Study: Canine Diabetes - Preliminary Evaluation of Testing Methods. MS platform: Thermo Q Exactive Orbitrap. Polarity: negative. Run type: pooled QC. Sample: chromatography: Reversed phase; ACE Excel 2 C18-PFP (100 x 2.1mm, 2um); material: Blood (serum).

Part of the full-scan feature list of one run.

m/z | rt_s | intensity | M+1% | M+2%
239.0202 | 137 | 3.5e4 | - | -
89.0750 | 137 | 7.9e4 | - | -
89.0764 | 137 | 7.0e4 | - | -
103.0400 | 137 | 4.1e4 | - | -
255.8220 | 138 | 4.7e4 | - | -
164.8360 | 138 | 7.6e4 | - | -
257.8190 | 138 | 5.0e4 | - | -
88.9655 | 141 | 2.3e5 | - | -
89.0747 | 141 | 9.0e4 | - | -
136.9097 | 141 | 3.7e4 | - | -
100.9879 | 141 | 1.4e5 | - | -
284.9175 | 142 | 8.3e4 | - | -
322.8977 | 142 | 2.0e5 | - | -
88.8994 | 142 | 8.8e4 | - | -
89.0768 | 142 | 6.0e4 | - | -
195.8109 | 143 | 3.7e4 | - | -
92.0066 | 144 | 1.7e5 | - | -
102.9486 | 144 | 3.9e4 | - | -
197.8078 | 145 | 4.1e4 | - | -
203.9830 | 145 | 3.6e4 | - | -
89.0751 | 147 | 8.2e4 | - | -
92.0066 | 149 | 1.8e5 | - | -
89.0751 | 150 | 1.3e5 | - | -
88.8988 | 150 | 1.1e5 | - | -
88.9008 | 150 | 7.6e4 | - | -
117.0193 | 151 | 3.8e4 | - | -
100.9879 | 151 | 1.5e5 | - | -
148.9545 | 151 | 1.3e5 | - | -
89.0770 | 151 | 4.5e4 | - | -
231.9553 | 151 | 3.6e4 | - | -
266.0651 | 152 | 3.8e4 | - | -
160.8420 | 152 | 2.5e5 | - | -
162.8390 | 152 | 2.3e5 | - | -
282.0375 | 152 | 4.5e4 | - | -
149.0090 | 152 | 3.6e4 | - | -
97.0039 | 152 | 3.6e4 | - | -
92.0066 | 154 | 1.7e5 | - | -
144.9448 | 154 | 4.1e4 | - | -
88.9651 | 157 | 2.3e5 | - | -
92.0066 | 157 | 1.9e5 | - | -
391.0324 | 157 | 8.9e4 | - | -
89.0755 | 157 | 6.5e4 | - | -
255.8219 | 158 | 5.0e4 | - | -
197.8079 | 158 | 4.1e4 | - | -
157.9786 | 160 | 3.9e4 | - | -
89.0752 | 163 | 1.1e5 | - | -
88.9006 | 163 | 8.1e4 | - | -
89.0769 | 163 | 5.6e4 | - | -
256.9007 | 164 | 3.9e4 | - | -
88.8993 | 165 | 1.0e5 | - | -
257.8191 | 166 | 4.0e4 | - | -
89.0753 | 168 | 1.3e5 | - | -
88.9013 | 168 | 7.4e4 | - | -
258.9149 | 169 | 3.6e4 | - | -
176.9614 | 170 | 7.4e4 | - | -
92.0066 | 170 | 1.9e5 | - | -
278.9798 | 171 | 7.2e4 | - | -
137.0356 | 171 | 4.1e4 | - | -
252.9068 | 171 | 3.6e4 | - | -
88.9653 | 174 | 2.2e5 | - | -
88.8987 | 176 | 1.1e5 | - | -
88.9009 | 177 | 1.0e5 | - | -
118.9873 | 177 | 7.9e4 | - | -
89.0765 | 177 | 8.7e4 | - | -
178.8840 | 177 | 8.3e4 | - | -
89.0752 | 179 | 1.3e5 | - | -
88.8988 | 179 | 8.7e4 | - | -
138.9649 | 181 | 5.5e4 | - | -
88.9653 | 182 | 2.3e5 | - | -
89.0749 | 183 | 7.7e4 | - | -
102.0195 | 184 | 3.8e4 | - | -
310.9315 | 185 | 3.6e4 | - | -
88.8996 | 186 | 7.9e4 | - | -
344.8797 | 186 | 6.2e4 | - | -
302.8981 | 186 | 4.1e4 | - | -
89.0767 | 186 | 5.9e4 | - | -
189.9992 | 187 | 4.0e4 | - | -
89.0752 | 187 | 7.7e4 | - | -
92.0066 | 189 | 1.9e5 | - | -
89.0097 | 189 | 2.4e5 | - | -
89.0751 | 189 | 1.0e5 | - | -
88.8992 | 190 | 7.6e4 | - | -
100.9879 | 191 | 1.5e5 | - | -
162.9883 | 191 | 4.6e4 | - | -
88.9011 | 191 | 4.2e4 | - | -
88.9652 | 194 | 2.3e5 | - | -
92.0066 | 195 | 1.9e5 | - | -
89.0753 | 195 | 6.5e4 | - | -
88.9657 | 197 | 2.2e5 | - | -
88.8992 | 198 | 1.2e5 | - | -
89.0773 | 198 | 6.1e4 | - | -
89.0747 | 198 | 1.2e5 | - | -
88.9012 | 198 | 7.2e4 | - | -
230.9557 | 200 | 3.6e4 | - | -
298.9166 | 201 | 2.0e5 | - | -
266.9447 | 201 | 4.7e4 | - | -
210.9721 | 201 | 5.8e4 | - | -
117.0193 | 201 | 4.0e4 | - | -
254.0740 | 201 | 2.0e5 | 4 | -
92.0066 | 201 | 1.9e5 | - | -
316.0438 | 201 | 7.1e4 | - | -
89.0766 | 201 | 7.0e4 | - | -
248.0538 | 202 | 1.0e5 | - | -
144.9777 | 202 | 4.5e4 | - | -
119.9469 | 202 | 4.5e4 | - | -
97.0039 | 202 | 3.8e4 | - | -
92.0066 | 202 | 1.8e5 | - | -
248.0871 | 202 | 4.3e4 | - | -
88.9653 | 203 | 2.3e5 | - | -
132.9950 | 203 | 9.2e4 | - | -
88.8990 | 205 | 5.5e4 | - | -
92.0066 | 207 | 1.9e5 | - | -
88.9655 | 210 | 2.4e5 | - | -
144.9775 | 211 | 4.6e4 | - | -
89.0109 | 211 | 1.9e5 | - | -
88.8993 | 211 | 9.8e4 | - | -
89.0767 | 212 | 5.9e4 | - | -
88.9658 | 213 | 2.2e5 | - | -
263.9391 | 214 | 4.1e4 | - | -
89.0750 | 215 | 1.1e5 | - | -
136.9323 | 215 | 4.9e4 | - | -
88.9009 | 215 | 7.4e4 | - | -
89.0750 | 219 | 9.1e4 | - | -
88.8989 | 219 | 8.1e4 | - | -
88.9656 | 219 | 2.2e5 | - | -
88.9006 | 219 | 6.8e4 | - | -
89.0768 | 219 | 6.1e4 | - | -
111.9733 | 220 | 4.3e4 | - | -
144.9916 | 221 | 3.5e4 | - | -
88.9655 | 222 | 2.3e5 | - | -
92.0066 | 222 | 1.9e5 | - | -
89.0113 | 223 | 1.6e5 | - | -
89.0751 | 223 | 9.2e4 | - | -
208.9467 | 223 | 6.2e4 | - | -
88.8990 | 223 | 7.3e4 | - | -
208.9169 | 224 | 7.5e4 | - | -
89.0754 | 224 | 1.1e5 | - | -
88.9013 | 224 | 5.9e4 | - | -
255.8220 | 226 | 4.0e4 | - | -
88.8992 | 227 | 8.7e4 | - | -
143.0541 | 227 | 6.8e4 | - | -
89.0766 | 227 | 6.2e4 | - | -
257.8190 | 228 | 3.7e4 | - | -
254.0280 | 228 | 4.2e4 | - | -
117.0192 | 228 | 3.9e4 | - | -
210.0381 | 228 | 7.0e4 | - | -
164.8360 | 228 | 4.7e4 | - | -
88.9009 | 230 | 5.7e4 | - | -
144.9775 | 230 | 4.6e4 | - | -
88.9654 | 230 | 2.3e5 | - | -
89.0097 | 232 | 2.4e5 | - | -
89.0750 | 232 | 9.9e4 | - | -
88.9012 | 233 | 6.1e4 | - | -
88.8994 | 233 | 7.9e4 | - | -
89.0767 | 234 | 5.7e4 | - | -
222.9471 | 235 | 1.0e5 | - | -
92.0066 | 235 | 1.9e5 | - | -
88.9652 | 236 | 2.3e5 | - | -
100.9879 | 236 | 1.5e5 | - | -
148.0251 | 237 | 4.1e4 | - | -
100.9879 | 238 | 1.5e5 | - | -
88.9650 | 238 | 2.3e5 | - | -
88.9010 | 242 | 5.3e4 | - | -
257.8190 | 242 | 3.6e4 | - | -
89.0750 | 243 | 1.3e5 | - | -
88.8992 | 243 | 1.2e5 | - | -
89.0771 | 243 | 7.5e4 | - | -
89.0097 | 245 | 2.4e5 | - | -
92.0066 | 245 | 1.9e5 | - | -
268.9525 | 245 | 7.2e4 | - | -
92.0066 | 246 | 1.8e5 | - | -
256.9008 | 248 | 3.5e4 | - | -
89.0749 | 251 | 1.3e5 | - | -
88.8992 | 251 | 9.9e4 | - | -
328.9075 | 251 | 4.8e4 | - | -
88.9009 | 251 | 8.6e4 | - | -
89.0767 | 251 | 8.1e4 | - | -
312.8952 | 252 | 4.8e4 | - | -
418.9028 | 253 | 2.2e5 | - | -
92.0066 | 254 | 1.9e5 | - | -
232.9744 | 255 | 1.7e5 | - | -
334.9208 | 256 | 1.3e5 | - | -
330.9232 | 256 | 5.1e4 | - | -
89.0749 | 257 | 8.9e4 | - | -
88.8993 | 257 | 9.5e4 | - | -
88.9650 | 257 | 2.4e5 | - | -
89.0764 | 258 | 5.3e4 | - | -
100.9879 | 258 | 1.6e5 | - | -
202.9413 | 259 | 2.5e5 | - | -
216.9299 | 260 | 1.7e5 | - | -
92.0066 | 260 | 1.9e5 | - | -
88.9006 | 260 | 8.3e4 | - | -
89.0765 | 260 | 7.4e4 | - | -
88.8993 | 262 | 9.4e4 | - | -
178.9576 | 263 | 9.2e4 | - | -
89.0766 | 263 | 6.7e4 | - | -
240.9104 | 264 | 9.6e4 | - | -
201.9686 | 264 | 1.7e5 | - | -
88.9663 | 265 | 2.3e5 | - | -
92.0066 | 265 | 1.7e5 | - | -
